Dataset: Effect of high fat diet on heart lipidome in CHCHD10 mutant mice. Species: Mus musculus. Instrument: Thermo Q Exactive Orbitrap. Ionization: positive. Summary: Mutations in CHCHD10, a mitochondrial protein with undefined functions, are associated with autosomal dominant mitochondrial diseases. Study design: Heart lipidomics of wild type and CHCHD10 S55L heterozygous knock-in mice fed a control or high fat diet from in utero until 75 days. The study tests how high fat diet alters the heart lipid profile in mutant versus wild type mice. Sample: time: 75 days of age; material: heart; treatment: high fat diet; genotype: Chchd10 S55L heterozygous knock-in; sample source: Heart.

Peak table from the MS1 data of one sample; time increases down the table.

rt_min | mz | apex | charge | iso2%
25.05 | 961.8182 | 9.4e5 | - | -
25.05 | 1130.0087 | 6.9e5 | - | -
25.05 | 794.7223 | 6.5e5 | - | -
25.05 | 987.8317 | 5.8e5 | - | -
25.07 | 692.6323 | 6.0e5 | - | -
25.07 | 693.6360 | 5.6e5 | - | -
25.09 | 881.7580 | 4.9e6 | 1 | -
25.09 | 897.7821 | 2.5e6 | - | -
25.09 | 855.7387 | 2.4e6 | 1 | -
25.09 | 950.8156 | 1.8e6 | - | -
25.09 | 591.5339 | 7.8e5 | - | -
25.09 | 948.8001 | 7.4e5 | 1 | -
25.09 | 968.7487 | 7.1e5 | - | -
25.09 | 576.5060 | 7.0e5 | - | -
25.09 | 809.7766 | 5.8e5 | - | -
25.09 | 944.8150 | 5.1e5 | - | -
25.11 | 810.5990 | 2.7e6 | - | -
25.11 | 531.4079 | 2.1e6 | - | -
25.11 | 922.7843 | 1.9e6 | - | -
25.11 | 787.6026 | 1.4e6 | - | -
25.11 | 870.7524 | 1.1e6 | - | -
25.11 | 768.5530 | 9.6e5 | - | -
25.11 | 871.7623 | 9.5e5 | - | -
25.11 | 789.6170 | 9.0e5 | - | -
25.11 | 338.3410 | 6.9e5 | - | -
25.11 | 844.7373 | 6.8e5 | - | -
25.11 | 808.7739 | 6.6e5 | - | -
25.11 | 854.7282 | 5.4e5 | - | -
25.11 | 865.7629 | 3.5e5 | - | -
25.13 | 867.7764 | 2.7e6 | 1 | -
25.13 | 990.8841 | 1.9e6 | 1 | -
25.13 | 845.7945 | 1.6e6 | 1 | 23
25.13 | 1028.9560 | 1.2e6 | - | -
25.13 | 923.7440 | 8.9e5 | 1 | -
25.13 | 856.8097 | 8.3e5 | - | -
25.13 | 796.7370 | 7.1e5 | 1 | -
25.13 | 946.9163 | 6.3e5 | - | -
25.13 | 837.7727 | 4.0e5 | - | -
25.15 | 841.7605 | 1.5e6 | - | -
25.15 | 842.7638 | 1.3e6 | - | -
